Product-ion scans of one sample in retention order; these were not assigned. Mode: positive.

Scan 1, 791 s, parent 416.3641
Peak: 150.0679 / 2922;
Peak: 151.0757 / 9696;
Peak: 152.0836 / 1449;
Peak: 164.0837 / 695;
Peak: 177.0915 / 379;
Peak: 191.1071 / 3742;
Peak: 219.1749 / 354;
Peak: 373.3111 / 311;
Peak: 416.3662 / 9999

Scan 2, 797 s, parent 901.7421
Peak: 69.0706 / 303;
Peak: 184.0737 / 362;
Peak: 337.2337 / 2363;
Peak: 355.2331 / 755;
Peak: 499.2147 / 516;
Peak: 517.2245 / 1193;
Peak: 527.2050 / 308;
Peak: 529.2250 / 1570;
Peak: 535.2343 / 424;
Peak: 545.2195 / 9999;
Peak: 545.3154 / 324;
Peak: 546.2201 / 519;
Peak: 555.2086 / 825;
Peak: 562.2208 / 637;
Peak: 563.2330 / 1110;
Peak: 573.2156 / 3149;
Peak: 577.2462 / 555;
Peak: 595.2575 / 588;
Peak: 605.2413 / 7690;
Peak: 606.2442 / 502;
Peak: 622.2405 / 426;
Peak: 623.2518 / 2451;
Peak: 873.5523 / 406

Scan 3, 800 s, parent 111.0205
Peak: 77.9995 / 364;
Peak: 78.9997 / 4194;
Peak: 88.0050 / 9999;
Peak: 89.0028 / 626;
Peak: 97.0103 / 811

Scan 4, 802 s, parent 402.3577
Peak: 162.0771 / 749;
Peak: 242.1546 / 4814;
Peak: 243.1580 / 9813;
Peak: 244.1606 / 316;
Peak: 256.1701 / 2568;
Peak: 257.1735 / 6132;
Peak: 271.1525 / 516;
Peak: 283.2641 / 9999;
Peak: 356.3160 / 357;
Peak: 384.3114 / 568

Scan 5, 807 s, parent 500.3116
Peak: 89.0603 / 473;
Peak: 160.0767 / 803;
Peak: 194.9827 / 363;
Peak: 195.0034 / 9408;
Peak: 242.1547 / 9999;
Peak: 256.1700 / 1052;
Peak: 262.2523 / 969;
Peak: 270.1495 / 1975;
Peak: 306.2789 / 315;
Peak: 403.2561 / 394;
Peak: 482.4577 / 447;
Peak: 500.3088 / 1237

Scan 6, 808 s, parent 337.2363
Peak: 55.0549 / 3344;
Peak: 57.0343 / 2231;
Peak: 57.0706 / 2646;
Peak: 67.0551 / 6689;
Peak: 69.0343 / 1103;
Peak: 69.0707 / 6030;
Peak: 71.0862 / 1488;
Peak: 79.0552 / 3398;
Peak: 81.0706 / 9926;
Peak: 83.0863 / 5488;
Peak: 91.0546 / 1334;
Peak: 93.0706 / 6791;
Peak: 95.0862 / 9999;
Peak: 97.0653 / 1393;
Peak: 97.1019 / 3786;
Peak: 105.0702 / 1739;
Peak: 107.0861 / 4804;
Peak: 109.1018 / 4892;
Peak: 111.1176 / 1082;
Peak: 119.0863 / 2230;
Peak: 121.1017 / 5703;
Peak: 123.1172 / 2344;
Peak: 125.0966 / 1089;
Peak: 133.1018 / 2347;
Peak: 135.1173 / 4699;
Peak: 145.1012 / 1179;
Peak: 147.1174 / 2457;
Peak: 149.1330 / 2496;
Peak: 159.1170 / 1548;
Peak: 161.1327 / 1394;
Peak: 185.0113 / 1083;
Peak: 189.0059 / 1476;
Peak: 227.1430 / 1276;
Peak: 277.2158 / 1193;
Peak: 301.2165 / 1199;
Peak: 319.2354 / 2610

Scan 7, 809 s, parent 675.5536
Peak: 71.0864 / 476;
Peak: 81.0708 / 726;
Peak: 83.0863 / 495;
Peak: 95.0868 / 561;
Peak: 107.0862 / 604;
Peak: 124.8476 / 436;
Peak: 140.9578 / 413;
Peak: 184.0739 / 9999;
Peak: 303.0276 / 473;
Peak: 357.2794 / 1221;
Peak: 395.2581 / 1310;
Peak: 520.1019 / 492;
Peak: 534.5225 / 1282

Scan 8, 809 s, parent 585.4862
Peak: 57.0709 / 1387;
Peak: 60.0452 / 1365;
Peak: 69.0707 / 1734;
Peak: 81.0705 / 2207;
Peak: 95.0861 / 3258;
Peak: 97.1014 / 1617;
Peak: 109.1017 / 2682;
Peak: 121.1013 / 2183;
Peak: 123.1169 / 1497;
Peak: 298.3153 / 1509;
Peak: 299.1410 / 1713;
Peak: 508.0429 / 4026;
Peak: 533.3141 / 1039;
Peak: 553.4622 / 1281;
Peak: 567.5551 / 1677;
Peak: 585.4926 / 9999

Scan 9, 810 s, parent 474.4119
Peak: 208.2071 / 1092;
Peak: 306.1331 / 1605;
Peak: 336.1241 / 2081;
Peak: 383.3700 / 2021;
Peak: 400.3582 / 1505;
Peak: 456.3686 / 5325;
Peak: 457.3895 / 9999

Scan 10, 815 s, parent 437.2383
Peak: 154.0840 / 651;
Peak: 256.1702 / 4210;
Peak: 306.1472 / 1575;
Peak: 317.2107 / 428;
Peak: 324.1580 / 9999;
Peak: 377.2309 / 935

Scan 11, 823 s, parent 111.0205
Peak: 77.9994 / 492;
Peak: 78.9997 / 3686;
Peak: 87.0046 / 377;
Peak: 88.0050 / 9999;
Peak: 89.0026 / 690;
Peak: 91.0064 / 532;
Peak: 97.0102 / 940;
Peak: 100.0118 / 358

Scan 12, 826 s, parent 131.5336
Peak: 69.0707 / 450;
Peak: 78.9997 / 2263;
Peak: 84.0452 / 307;
Peak: 85.0485 / 989;
Peak: 86.0972 / 9999;
Peak: 88.0050 / 6244;
Peak: 89.0027 / 675;
Peak: 97.0098 / 626;
Peak: 111.0208 / 617;
Peak: 115.9646 / 897

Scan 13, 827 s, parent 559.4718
Peak: 55.0551 / 1116;
Peak: 57.0708 / 1335;
Peak: 67.0551 / 1964;
Peak: 69.0708 / 2411;
Peak: 71.0864 / 1094;
Peak: 81.0706 / 3303;
Peak: 83.0863 / 2466;
Peak: 93.0704 / 1152;
Peak: 95.0864 / 3493;
Peak: 97.1019 / 1733;
Peak: 107.0863 / 1265;
Peak: 109.1018 / 1800;
Peak: 119.0863 / 1360;
Peak: 121.1019 / 1551;
Peak: 123.1175 / 1368;
Peak: 133.1014 / 909;
Peak: 135.1174 / 982;
Peak: 137.1332 / 1239;
Peak: 149.1334 / 1316;
Peak: 151.1489 / 903;
Peak: 161.1333 / 992;
Peak: 163.1487 / 1026;
Peak: 175.1491 / 959;
Peak: 177.1649 / 862;
Peak: 277.2180 / 957;
Peak: 279.2338 / 1003;
Peak: 291.2325 / 1584;
Peak: 305.2483 / 1695;
Peak: 319.2652 / 1692;
Peak: 333.2809 / 981;
Peak: 375.3274 / 1058;
Peak: 389.3422 / 1042;
Peak: 403.3578 / 931;
Peak: 523.4523 / 1157;
Peak: 541.4645 / 2561;
Peak: 559.4711 / 9999

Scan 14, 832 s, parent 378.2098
Peak: 319.2254 / 934;
Peak: 333.1569 / 342;
Peak: 335.1677 / 3366;
Peak: 337.1361 / 302;
Peak: 337.1836 / 9999;
Peak: 338.1860 / 388;
Peak: 353.1790 / 380;
Peak: 355.1937 / 3320;
Peak: 378.2095 / 643

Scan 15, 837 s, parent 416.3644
Peak: 150.0680 / 3005;
Peak: 151.0758 / 9599;
Peak: 152.0837 / 1481;
Peak: 164.0838 / 709;
Peak: 177.0915 / 350;
Peak: 191.1073 / 3962;
Peak: 373.3114 / 360;
Peak: 416.3665 / 9999

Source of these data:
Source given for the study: cereal vinegar sediment (food)
MS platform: Q Exactive HF-X
Run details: extract: 80% methanol; material: cereal vinegar sediment; method: positive mode, HSS T3, Q Exactive HF-X
Project: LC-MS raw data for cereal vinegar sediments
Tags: cereal vinegar sediment, LC-MS
